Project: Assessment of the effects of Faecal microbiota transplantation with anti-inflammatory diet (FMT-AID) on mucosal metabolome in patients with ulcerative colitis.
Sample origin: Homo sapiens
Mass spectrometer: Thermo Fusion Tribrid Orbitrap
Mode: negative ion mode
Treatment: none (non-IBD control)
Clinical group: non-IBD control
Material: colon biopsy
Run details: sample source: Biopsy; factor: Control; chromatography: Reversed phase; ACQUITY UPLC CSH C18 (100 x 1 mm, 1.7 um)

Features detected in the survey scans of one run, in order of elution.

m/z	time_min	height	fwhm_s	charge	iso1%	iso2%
431.176	11.56	1.7e4	9	-	-	-
534.281	11.56	1.4e4	11	-	-	-
368.281	11.56	1.2e4	7	-	-	-
449.148	11.56	1.1e4	9	-	-	-
277.217	11.59	3.7e4	11	-	-	-
439.284	11.59	2.5e4	9	-	-	-
478.330	11.59	2.1e4	18	-	-	-
377.143	11.59	1.1e4	7	-	-	-
535.311	11.59	1.0e4	18	-	-	-
776.545	11.62	4.4e4	18	1	47	-
830.593	11.62	2.1e4	28	1	43	-
353.179	11.62	1.6e4	52	-	-	-
311.158	11.62	1.4e4	27	-	-	-
499.293	11.62	1.2e4	44	-	-	-
742.541	11.62	1.1e4	14	-	-	-
850.562	11.62	9.3e3	30	-	-	-
855.596	11.62	8.9e3	36	-	-	-
885.552	11.62	8.7e3	12	-	-	-
323.259	11.62	8.4e3	7	-	-	-
582.511	11.65	6.7e4	21	1	39	-
508.341	11.65	4.5e4	16	1	26	-
309.153	11.65	2.4e4	130	-	-	-
325.175	11.65	1.2e4	21	-	-	-
321.211	11.65	1.2e4	91	-	-	-
325.119	11.65	1.0e4	37	-	-	-
311.107	11.65	1.0e4	23	-	-	-
599.501	11.65	9.5e3	20	-	-	-
138.019	11.65	8.7e3	20	-	-	-
550.352	11.68	8.9e4	11	1	33	-
506.287	11.68	4.6e4	12	1	22	-
443.248	11.68	4.2e4	9	-	-	-
496.268	11.68	3.4e4	48	-	-	-
173.926	11.68	2.4e4	14	-	-	-
580.495	11.68	2.3e4	21	1	39	-
265.157	11.68	2.3e4	44	-	-	-
668.457	11.68	1.7e4	20	-	-	-
325.196	11.68	1.7e4	23	-	-	-
370.296	11.68	1.7e4	9	-	-	-
631.383	11.68	1.3e4	7	-	-	-
726.545	11.68	1.0e4	18	-	-	-
433.236	11.68	9.1e3	20	-	-	-
585.530	11.68	8.4e3	12	-	-	-
138.056	11.68	8.2e3	55	-	-	-
455.247	11.68	8.0e3	20	-	-	-
597.305	11.71	7.0e4	34	1	33	-
580.362	11.71	5.8e4	14	1	29	-
621.306	11.71	1.3e4	43	-	-	-
489.253	11.71	1.2e4	7	-	-	-
298.247	11.71	1.2e4	14	-	-	-
462.329	11.71	1.1e4	9	-	-	-
531.273	11.71	1.0e4	14	-	-	-
749.583	11.71	9.0e3	14	-	-	-
199.098	11.71	8.0e3	18	-	-	-
562.224	11.73	5.3e4	14	1	34	-
467.278	11.73	3.1e4	14	-	-	-
392.208	11.73	2.9e4	48	-	-	-
369.174	11.73	2.2e4	44	-	-	-
130.928	11.73	1.6e4	57	-	-	-
115.574	11.73	1.5e4	11	-	-	-
925.607	11.73	1.5e4	7	-	-	-
289.148	11.73	1.1e4	43	-	-	-
550.315	11.73	9.9e3	12	-	-	-
570.466	11.73	8.7e3	16	-	-	-
297.163	11.73	8.2e3	20	-	-	-
578.347	11.73	8.0e3	27	-	-	-
572.482	11.76	2.7e4	23	1	38	-
462.284	11.76	2.6e4	9	1	42	-
307.159	11.76	1.2e4	11	-	-	-
574.498	11.76	8.8e3	16	-	-	-
412.967	11.76	8.1e3	12	-	-	-
309.175	11.79	6.9e4	52	1	17	-
592.257	11.79	6.2e4	18	1	29	-
494.325	11.79	5.3e4	12	1	25	-
90.994	11.79	3.5e4	59	-	-	-
353.143	11.79	2.9e4	11	-	-	-
462.187	11.79	2.8e4	9	-	-	-
584.527	11.79	1.9e4	20	-	-	-
100.922	11.79	1.6e4	44	-	-	-
115.906	11.79	1.5e4	44	-	-	-
601.327	11.79	1.1e4	27	-	-	-
68.996	11.79	1.1e4	119	-	-	-
342.183	11.79	1.1e4	109	-	-	-
394.175	11.79	8.9e3	18	-	-	-
492.310	11.82	6.5e4	16	1	22	-
498.290	11.82	4.6e4	43	-	-	-
412.192	11.82	3.9e4	12	-	-	-
353.201	11.82	3.4e4	52	-	-	-
598.274	11.82	2.2e4	23	-	-	-
620.293	11.82	2.2e4	32	-	-	-
660.245	11.82	1.9e4	16	-	-	-
291.164	11.82	1.9e4	52	-	-	-
538.352	11.82	1.7e4	14	-	-	-
253.217	11.82	1.4e4	9	-	-	-
312.973	11.82	1.3e4	73	-	-	-
325.148	11.82	1.1e4	52	-	-	-
548.297	11.85	2.4e4	18	-	-	-
130.961	11.85	1.8e4	30	-	-	-
100.945	11.85	1.7e4	30	-	-	-
115.934	11.85	1.6e4	30	-	-	-
393.241	11.85	1.3e4	21	-	-	-
174.982	11.85	1.1e4	43	-	-	-
537.326	11.85	8.2e3	16	-	-	-
150.934	11.85	7.9e3	9	-	-	-
194.924	11.88	7.0e4	43	-	-	-
207.012	11.88	4.5e4	34	-	-	-
574.423	11.88	2.8e4	14	-	-	-
160.977	11.88	2.7e4	50	-	-	-
462.322	11.88	2.5e4	18	-	-	-
407.188	11.88	2.3e4	32	-	-	-
279.127	11.88	1.2e4	37	-	-	-
171.012	11.88	1.0e4	34	-	-	-
117.919	11.91	7.1e4	44	-	-	-
393.172	11.91	5.2e4	28	-	-	-
322.887	11.91	5.0e4	32	-	-	-
365.141	11.91	2.6e4	28	-	-	-
518.287	11.91	2.4e4	16	-	-	-
281.143	11.91	2.4e4	37	-	-	-
130.947	11.91	2.4e4	27	-	-	-
100.935	11.91	2.2e4	20	-	-	-
115.923	11.91	2.1e4	27	-	-	-
324.882	11.91	2.1e4	32	-	-	-
100.922	11.91	1.5e4	30	-	-	-
434.872	11.91	1.5e4	32	-	-	-
197.009	11.91	1.5e4	94	-	-	-
176.952	11.91	1.4e4	52	-	-	-
455.143	11.91	1.2e4	23	-	-	-
441.127	11.91	1.2e4	23	-	-	-
526.306	11.91	1.0e4	28	-	-	-
174.930	11.91	1.0e4	34	-	-	-
117.936	11.91	9.7e3	30	-	-	-
240.081	11.91	6.9e3	7	-	-	-
372.902	11.94	8.4e4	43	-	-	-
132.942	11.94	8.2e4	43	-	-	-
260.916	11.94	6.0e4	37	-	-	-
133.923	11.94	5.8e4	44	-	-	-
379.156	11.94	4.8e4	30	1	19	-
262.912	11.94	2.6e4	39	-	-	-
226.966	11.94	2.3e4	46	-	-	-
333.136	11.94	2.2e4	25	-	-	-
115.919	11.94	2.0e4	27	-	-	-
172.958	11.94	1.9e4	11	-	-	-
218.963	11.94	1.7e4	14	-	-	-
288.937	11.94	1.3e4	28	-	-	-
104.929	11.94	1.2e4	41	-	-	-
213.964	11.94	1.1e4	27	-	-	-
208.922	11.94	1.1e4	7	-	-	-
102.932	11.97	7.2e4	48	-	-	-
148.919	11.97	3.8e4	44	-	-	-
328.881	11.97	3.5e4	12	-	-	-
564.331	11.97	3.3e4	18	-	-	-
102.933	11.97	3.1e4	39	-	-	-
268.907	11.97	3.1e4	14	-	-	-
390.874	11.97	3.0e4	32	-	-	-
144.904	11.97	2.8e4	12	-	-	-
419.240	11.97	2.8e4	20	-	-	-
194.906	11.97	2.8e4	11	-	-	-
158.928	11.97	2.8e4	14	-	-	-
245.049	11.97	2.6e4	30	-	-	-
302.634	11.97	2.6e4	23	2	55	-
172.991	11.97	1.8e4	37	-	-	-
330.878	11.97	1.7e4	12	-	-	-
174.827	11.97	1.4e4	50	-	-	-
192.890	11.97	1.3e4	7	-	-	-
196.922	11.97	1.2e4	30	-	-	-
232.000	11.97	1.2e4	23	-	-	-
254.623	11.97	1.2e4	16	-	-	-
502.860	11.97	1.1e4	34	-	-	-
198.923	12.00	9.0e4	14	-	-	-
154.933	12.00	7.9e4	14	-	-	-
180.862	12.00	7.0e4	12	-	-	-
178.865	12.00	6.1e4	12	-	-	-
136.872	12.00	5.8e4	12	-	-	-
200.920	12.00	5.6e4	14	-	-	-
266.910	12.00	5.1e4	14	-	-	-
156.930	12.00	5.1e4	14	-	-	-
134.875	12.00	4.0e4	14	-	-	-
202.918	12.00	4.0e4	14	-	-	-
188.894	12.00	3.9e4	12	-	-	-
328.904	12.00	3.8e4	30	-	-	-
190.891	12.00	3.3e4	12	-	-	-
110.943	12.00	3.0e4	14	-	-	-
334.898	12.00	2.7e4	12	-	-	-
182.859	12.00	2.3e4	14	-	-	-
146.901	12.00	2.3e4	12	-	-	-
256.881	12.00	2.3e4	11	-	-	-
138.869	12.00	2.1e4	11	-	-	-
112.940	12.00	2.0e4	12	-	-	-
270.906	12.00	2.0e4	11	-	-	-
130.941	12.00	2.0e4	37	-	-	-
138.871	12.00	1.8e4	11	-	-	-
258.878	12.00	1.7e4	11	-	-	-
156.996	12.00	1.6e4	43	-	-	-
402.885	12.00	1.6e4	12	-	-	-
184.858	12.00	1.5e4	11	-	-	-
474.192	12.00	1.3e4	21	-	-	-
114.939	12.00	1.2e4	11	-	-	-
510.253	12.00	1.2e4	44	-	-	-
570.847	12.00	1.1e4	23	-	-	-
544.268	12.00	1.0e4	20	-	-	-
497.272	12.00	9.1e3	28	-	-	-
